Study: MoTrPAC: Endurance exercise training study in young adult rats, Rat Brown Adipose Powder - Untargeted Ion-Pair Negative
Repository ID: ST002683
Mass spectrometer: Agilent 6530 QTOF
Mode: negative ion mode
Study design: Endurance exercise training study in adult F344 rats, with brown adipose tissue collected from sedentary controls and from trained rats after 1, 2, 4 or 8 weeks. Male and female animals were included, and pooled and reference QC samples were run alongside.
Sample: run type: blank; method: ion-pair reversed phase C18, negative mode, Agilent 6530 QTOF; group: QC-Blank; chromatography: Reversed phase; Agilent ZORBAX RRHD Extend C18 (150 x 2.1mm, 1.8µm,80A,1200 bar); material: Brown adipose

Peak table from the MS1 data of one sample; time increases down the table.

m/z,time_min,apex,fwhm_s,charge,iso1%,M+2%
418.087,2.37,2.8e3,18,-,-,-
377.207,2.37,2.7e3,5,-,-,-
654.032,2.37,2.7e3,19,-,-,-
131.916,2.37,2.7e3,43,-,-,-
459.211,2.37,2.7e3,6,-,-,-
549.953,2.37,2.6e3,23,-,-,-
633.062,2.37,2.4e3,8,-,-,-
452.189,2.37,2.4e3,5,-,-,-
473.162,2.37,2.4e3,4,-,-,-
533.087,2.37,2.2e3,7,-,-,-
590.026,2.37,2.1e3,18,-,-,-
605.998,2.37,2.0e3,18,-,-,-
722.084,2.37,2.0e3,16,-,-,-
810.023,2.37,2.0e3,21,-,-,-
613.990,2.37,2.0e3,20,-,-,-
812.021,2.37,1.9e3,9,-,-,-
555.163,2.37,1.9e3,4,-,-,-
429.106,2.37,1.9e3,4,-,-,-
770.001,2.37,1.9e3,21,-,-,-
221.085,2.37,1.9e3,6,-,-,-
582.094,2.37,1.9e3,22,-,-,-
692.014,2.37,1.8e3,9,-,-,-
713.970,2.37,1.8e3,8,-,-,-
642.076,2.37,1.8e3,6,-,-,-
747.124,2.37,1.7e3,5,-,-,-
715.063,2.37,1.5e3,7,-,-,-
391.070,2.37,1.5e3,7,-,-,-
382.117,2.38,4.7e3,10,-,-,-
553.169,2.38,4.7e3,8,-,-,-
295.204,2.38,4.4e3,6,-,-,-
471.166,2.38,4.4e3,7,-,-,-
252.049,2.38,4.0e3,7,-,-,-
464.121,2.38,3.7e3,19,-,-,-
611.182,2.38,3.3e3,7,-,-,-
629.154,2.38,3.3e3,7,-,-,-
389.163,2.38,3.2e3,5,-,-,-
711.156,2.38,3.1e3,6,-,-,-
276.025,2.38,3.1e3,9,-,-,-
594.045,2.38,3.1e3,20,-,-,-
352.011,2.38,3.0e3,10,-,-,-
547.150,2.38,2.9e3,5,-,-,-
652.045,2.38,2.7e3,18,-,-,-
734.044,2.38,2.6e3,7,-,-,-
635.170,2.38,2.6e3,7,-,-,-
555.972,2.38,2.5e3,21,-,-,-
649.927,2.38,2.4e3,22,-,-,-
472.056,2.38,2.4e3,20,-,-,-
570.045,2.38,2.4e3,20,-,-,-
309.963,2.38,2.3e3,16,-,-,-
529.179,2.38,2.3e3,6,-,-,-
511.109,2.38,2.3e3,7,-,-,-
793.159,2.38,2.3e3,6,-,-,-
615.091,2.38,2.2e3,15,-,-,-
612.290,2.38,2.2e3,4,-,-,-
473.067,2.38,2.2e3,8,-,-,-
728.020,2.38,2.2e3,17,-,-,-
694.012,2.38,2.2e3,18,-,-,-
534.192,2.38,2.1e3,5,-,-,-
693.183,2.38,2.1e3,7,-,-,-
475.069,2.38,2.0e3,16,-,-,-
514.038,2.38,1.9e3,5,-,-,-
217.107,2.38,1.9e3,16,-,-,-
552.951,2.38,1.9e3,14,-,-,-
672.026,2.38,1.8e3,18,-,-,-
736.036,2.38,1.8e3,7,-,-,-
567.925,2.38,1.8e3,9,-,-,-
370.187,2.38,1.8e3,5,-,-,-
692.080,2.38,1.8e3,6,-,-,-
587.012,2.38,1.8e3,5,-,-,-
706.971,2.38,1.7e3,9,-,-,-
591.031,2.38,1.7e3,8,-,-,-
657.951,2.38,1.6e3,37,-,-,-
449.980,2.38,1.6e3,25,-,-,-
653.169,2.38,1.6e3,4,-,-,-
730.012,2.38,1.6e3,12,-,-,-
768.000,2.38,1.6e3,11,-,-,-
664.101,2.38,1.6e3,6,-,-,-
622.110,2.40,3.7e3,21,-,-,-
551.058,2.40,3.1e3,6,-,-,-
698.094,2.40,3.1e3,11,-,-,-
576.075,2.40,3.1e3,11,-,-,-
512.042,2.40,3.1e3,22,-,-,-
373.993,2.40,2.8e3,22,-,-,-
709.045,2.40,2.5e3,6,-,-,-
531.984,2.40,2.5e3,27,-,-,-
688.001,2.40,2.4e3,22,1,67,80
631.057,2.40,2.3e3,7,-,-,-
631.151,2.40,2.2e3,4,-,-,-
607.997,2.40,2.0e3,6,-,-,-
612.013,2.40,2.0e3,8,-,-,-
451.085,2.40,1.8e3,8,-,-,-
117.929,2.42,4.4e3,116,-,-,-
455.996,2.42,4.0e3,24,-,-,-
718.062,2.42,2.3e3,10,-,-,-
506.024,2.42,2.2e3,17,-,-,-
606.997,2.42,2.2e3,15,-,-,-
713.963,2.42,2.1e3,20,-,-,-
651.929,2.42,1.8e3,45,-,-,-
477.978,2.42,1.7e3,8,-,-,-
430.037,2.42,1.7e3,9,-,-,-
214.859,2.43,2.4e3,41,-,-,-
758.050,2.43,1.6e3,19,-,-,-
538.000,2.45,2.5e3,28,-,-,-
633.956,2.45,2.1e3,46,-,-,-
676.942,2.45,2.0e3,11,-,-,-
554.968,2.45,2.0e3,41,-,-,-
456.928,2.45,1.6e3,18,-,-,-
731.929,2.45,1.5e3,19,-,-,-
472.967,2.47,1.7e3,20,-,-,-
436.953,2.48,2.7e3,5,-,-,-
454.905,2.48,2.6e3,9,-,-,-
372.892,2.48,2.6e3,13,-,-,-
413.983,2.48,2.0e3,20,-,-,-
626.882,2.48,2.0e3,9,1,50,-
390.964,2.48,1.9e3,32,-,-,-
769.908,2.48,1.6e3,6,-,-,-
374.926,2.50,3.3e3,56,-,-,-
572.837,2.50,2.7e3,18,-,-,-
354.974,2.50,2.3e3,7,-,-,-
570.918,2.50,2.1e3,7,-,-,-
478.970,2.50,2.0e3,17,-,-,-
898.931,2.50,1.7e3,7,-,-,-
560.888,2.50,1.7e3,18,-,-,-
356.969,2.50,1.6e3,7,-,-,-
573.961,2.50,1.6e3,24,-,-,-
642.964,2.50,1.6e3,15,-,-,-
636.967,2.50,1.5e3,8,-,-,-
612.906,2.52,2.3e3,51,-,-,-
392.855,2.52,2.0e3,29,-,-,-
790.879,2.52,2.0e3,26,-,-,-
620.933,2.52,1.8e3,12,-,-,-
726.846,2.52,1.5e3,8,-,-,-
750.903,2.52,1.5e3,11,-,-,-
874.898,2.52,1.5e3,15,-,-,-
802.971,2.53,2.2e3,9,-,-,-
530.911,2.53,2.0e3,24,-,-,-
650.838,2.53,1.9e3,6,-,-,-
744.989,2.53,1.7e3,32,-,-,-
448.909,2.53,1.7e3,30,-,-,-
472.865,2.55,4.0e3,32,-,-,-
474.860,2.55,2.9e3,32,-,-,-
428.932,2.55,2.8e3,77,-,-,-
692.913,2.55,2.8e3,28,-,-,-
714.883,2.55,2.7e3,22,-,-,-
608.909,2.55,2.4e3,66,-,-,-
556.865,2.55,2.3e3,8,-,-,-
531.913,2.55,2.3e3,13,-,-,-
596.951,2.55,2.2e3,8,-,-,-
559.965,2.55,2.1e3,24,-,-,-
712.871,2.55,2.0e3,32,-,-,-
471.968,2.55,1.8e3,12,-,-,-
525.903,2.55,1.7e3,28,-,-,-
854.910,2.55,1.6e3,9,-,-,-
771.915,2.55,1.6e3,10,-,-,-
388.875,2.55,1.5e3,8,-,-,-
554.870,2.57,4.1e3,20,-,-,-
368.920,2.57,4.1e3,94,-,-,-
708.881,2.57,2.6e3,36,-,-,-
626.878,2.57,2.2e3,30,-,-,-
772.912,2.57,1.9e3,13,-,-,-
395.975,2.57,1.8e3,10,-,-,-
834.905,2.57,1.7e3,11,-,-,-
728.844,2.57,1.6e3,31,-,-,-
792.892,2.57,1.6e3,11,-,-,-
458.985,2.57,1.6e3,14,-,-,-
678.950,2.57,1.5e3,27,-,-,-
389.967,2.57,1.5e3,25,-,-,-
303.902,2.57,1.5e3,30,-,-,-
458.926,2.57,1.5e3,12,-,-,-
734.921,2.58,3.6e3,26,1,41,58
756.946,2.58,2.7e3,30,1,60,-
694.909,2.58,2.6e3,21,-,-,-
682.954,2.58,2.3e3,40,-,-,-
513.951,2.58,2.0e3,11,-,-,-
212.918,2.58,1.8e3,28,-,-,-
607.905,2.58,1.8e3,35,-,-,-
669.937,2.58,1.7e3,20,-,-,-
856.921,2.58,1.6e3,26,-,-,-
570.843,2.58,1.5e3,25,-,-,-
581.859,2.58,1.5e3,11,-,-,-
390.860,2.60,3.6e3,96,-,-,-
593.951,2.60,3.2e3,34,-,-,-
536.908,2.60,2.5e3,26,1,55,-
644.984,2.60,2.4e3,21,-,-,-
696.924,2.60,2.3e3,7,-,-,-
654.920,2.60,2.2e3,25,-,-,-
669.005,2.60,2.1e3,11,-,-,-
776.915,2.60,1.9e3,15,-,-,-
237.973,2.60,1.9e3,9,-,-,-
477.968,2.60,1.9e3,19,-,-,-
599.964,2.60,1.8e3,51,-,-,-
648.834,2.60,1.7e3,16,-,-,-
496.875,2.60,1.7e3,20,-,-,-
780.939,2.60,1.7e3,17,-,-,-
605.800,2.60,1.6e3,10,-,-,-
201.026,2.60,1.5e3,12,-,-,-
378.985,2.60,1.5e3,11,-,-,-
662.988,2.62,3.9e3,26,-,-,-
628.872,2.62,3.0e3,10,1,56,-
478.879,2.62,2.9e3,31,-,-,-
